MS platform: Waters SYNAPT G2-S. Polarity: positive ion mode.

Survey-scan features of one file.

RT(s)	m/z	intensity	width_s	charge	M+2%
558	314.118	4.4e2	8	-	-
558	272.090	4.1e2	6	-	-
559	561.295	5.2e2	5	-	-
559	604.312	4.0e2	3	-	-
560	508.670	5.8e2	4	2	-
560	418.220	5.6e2	8	-	-
560	478.310	5.0e2	6	-	-
560	276.148	4.7e2	5	-	-
560	835.214	4.3e2	5	-	-
560	560.292	7.3e2	12	-	-
560	489.255	7.0e2	7	-	-
560	1032.308	5.0e2	4	-	-
562	627.288	4.9e2	5	-	-
562	583.305	4.7e2	4	-	-
562	384.559	8.1e2	5	-	-
562	430.154	7.8e2	3	-	-
562	981.270	7.5e2	4	-	-
562	501.190	5.0e2	1	-	-
562	604.316	4.7e2	7	-	-
562	702.364	4.7e2	4	-	-
563	503.664	7.4e2	5	-	-
563	521.632	7.3e2	4	-	-
563	489.260	4.5e2	12	-	-
563	446.126	6.2e2	4	-	-
563	980.249	5.5e2	7	-	-
563	275.090	5.0e2	8	-	-
563	507.992	4.3e2	8	-	-
563	1054.282	6.6e2	9	1	-
563	381.073	4.2e2	2	-	-
563	434.193	4.1e2	4	-	-
564	258.275	6.6e2	3	-	-
564	540.355	6.6e2	6	-	-
564	550.240	4.2e2	6	-	-
564	326.373	6.1e2	2	-	-
564	762.206	4.7e2	7	-	-
564	522.132	4.3e2	2	-	-
564	909.251	6.4e2	3	-	-
564	1057.279	4.8e2	3	-	-
565	610.174	7.3e2	9	-	-
565	432.171	6.4e2	5	-	-
565	592.240	4.2e2	7	-	-
565	240.226	4.2e2	2	-	-
565	161.090	4.1e2	2	-	-
565	488.193	4.1e2	2	-	-
565	836.226	4.4e2	3	-	-
565	479.302	4.3e2	4	-	-
566	528.258	5.4e2	5	-	-
566	347.185	5.2e2	5	-	-
566	463.231	4.6e2	14	-	-
566	375.093	4.5e2	11	-	-
566	984.257	4.2e2	5	-	-
566	604.320	4.4e2	1	-	-
566	258.274	4.0e2	1	-	-
566	362.364	8.0e2	12	-	-
566	461.202	5.9e2	1	-	-
566	440.200	4.0e2	10	-	-
566	556.254	5.5e2	8	-	-
567	554.284	6.6e2	7	-	-
567	324.149	5.1e2	5	-	-
567	1056.289	4.8e2	4	-	-
568	422.186	7.6e2	2	-	-
568	206.992	5.1e2	6	-	-
568	556.384	4.8e2	4	-	-
568	184.991	4.0e2	3	-	-
570	515.534	8.1e2	4	-	-
570	365.104	7.0e2	7	-	-
570	576.264	4.5e2	4	-	-
570	110.070	7.0e2	8	-	-
571	199.105	6.4e2	7	-	-
571	364.136	4.7e2	6	-	-
571	1057.271	4.0e2	2	1	-
571	395.187	8.0e2	23	-	-
571	319.126	6.7e2	4	-	-
571	909.252	6.3e2	1	-	-
571	493.319	5.3e2	3	-	-
571	359.119	7.0e2	4	-	-
571	1055.280	5.7e2	14	-	-
571	1054.284	5.2e2	3	-	-
571	432.169	5.5e2	5	-	-
571	603.271	4.8e2	1	-	-
571	381.078	4.6e2	3	-	-
571	258.106	4.4e2	4	-	-
571	304.081	4.4e2	8	-	-
571	528.262	4.2e2	1	-	-
571	378.161	4.2e2	3	-	-
572	156.074	4.6e2	9	-	-
572	412.212	4.3e2	7	-	-
572	611.174	5.3e2	2	-	-
572	341.238	4.4e2	5	-	-
572	261.125	7.8e2	2	-	-
572	751.211	6.7e2	4	-	-
572	686.182	5.8e2	2	-	-
572	439.211	4.9e2	6	-	-
572	493.223	4.6e2	6	-	-
572	272.089	4.2e2	2	-	-
572	374.334	4.2e2	4	-	-
572	532.228	4.1e2	3	-	-
572	295.124	4.5e2	5	-	-
572	416.148	4.0e2	2	-	-
573	983.254	5.1e2	2	-	-
573	554.277	4.6e2	2	-	-
573	556.236	4.6e2	2	-	-
573	415.165	4.0e2	8	-	-
573	608.294	4.0e2	11	-	-
573	1056.278	6.4e2	21	-	-
573	435.171	5.8e2	7	-	-
573	236.088	4.4e2	13	-	-
573	537.260	4.3e2	12	-	-
573	303.102	4.2e2	6	-	-
573	252.118	4.1e2	2	-	-
573	168.074	4.0e2	17	-	-
573	183.191	4.7e2	7	-	-
574	258.275	6.8e2	2	-	-
574	528.257	5.4e2	6	-	-
574	375.090	4.6e2	2	-	-
574	909.241	7.6e2	15	-	-
574	485.213	6.1e2	6	-	-
574	1018.291	5.1e2	5	1	-
574	283.159	4.8e2	4	-	-
574	313.136	4.6e2	5	-	-
574	556.251	4.0e2	5	-	-
574	302.105	6.2e2	3	-	-
574	199.103	5.6e2	4	-	-
574	268.295	5.6e2	14	-	-
574	631.329	4.9e2	3	-	-
577	320.111	4.4e2	14	-	-
577	599.290	4.4e2	3	-	-
577	910.245	4.3e2	4	-	-
577	1054.283	5.5e2	2	-	-
577	285.330	4.4e2	6	-	-
577	505.229	4.2e2	5	-	-
578	422.190	5.5e2	5	-	-
578	528.256	5.3e2	13	-	-
578	258.107	5.1e2	6	-	-
578	1004.314	7.2e2	10	-	-
578	180.100	5.4e2	8	-	-
578	338.158	4.1e2	5	-	-
578	687.189	3.9e2	7	-	-
579	577.243	4.2e2	10	-	-
579	416.155	4.2e2	4	-	-
580	275.094	5.2e2	4	-	-
580	461.204	4.3e2	3	-	-
580	361.136	4.0e2	6	-	-
580	324.151	4.4e2	3	-	-
580	272.091	6.0e2	4	-	-
581	608.291	4.2e2	3	-	-
581	430.147	4.5e2	2	-	-
581	982.272	4.2e2	2	-	-
581	599.288	4.1e2	3	-	-
582	485.203	5.0e2	7	-	-
582	440.198	4.6e2	4	-	-
582	252.120	4.6e2	4	-	-
582	270.141	4.1e2	14	-	-
582	446.130	6.4e2	5	-	-
582	371.247	6.3e2	9	-	-
582	319.123	4.5e2	1	-	-
582	833.242	4.4e2	4	-	-
582	329.101	6.1e2	4	-	-
582	696.355	5.3e2	8	1	-
583	152.068	5.6e2	5	-	-
583	751.225	8.3e2	2	-	-
583	430.158	6.2e2	2	-	-
583	493.221	5.4e2	5	-	-
583	302.103	7.1e2	4	-	-
583	320.111	5.3e2	7	-	-
583	104.106	4.0e2	5	-	-
584	351.150	7.3e2	2	-	-
584	173.126	6.4e2	10	-	-
584	626.321	4.5e2	11	-	-
584	483.250	4.3e2	4	-	-
584	611.176	4.5e2	2	-	-
584	910.241	4.3e2	2	-	-
584	416.155	4.4e2	2	-	-
584	433.154	4.0e2	4	-	-
585	326.373	7.5e2	9	-	-
585	983.261	6.7e2	4	-	-
585	275.093	4.1e2	4	-	-
585	835.225	7.3e2	7	-	-
585	532.228	5.5e2	2	-	-
585	701.307	4.6e2	1	-	-
585	277.114	4.5e2	1	-	-
585	319.127	6.2e2	4	-	-
585	375.092	5.4e2	6	-	-
585	409.175	4.7e2	3	-	-
585	275.089	4.7e2	7	-	-
585	324.151	4.6e2	3	-	-
585	486.179	4.2e2	1	-	-
585	581.279	4.0e2	7	-	-
585	1054.293	3.9e2	1	-	-
586	1056.281	5.0e2	5	-	-
586	453.186	4.3e2	4	-	-
586	422.185	6.2e2	2	-	-
586	466.223	6.0e2	3	-	-
586	462.182	4.0e2	7	-	-
587	208.094	6.7e2	14	-	-
587	280.113	6.4e2	7	-	-
587	630.271	4.8e2	9	-	-
587	647.299	4.8e2	4	-	-
587	983.250	4.7e2	1	-	-
587	761.207	7.8e2	19	-	-
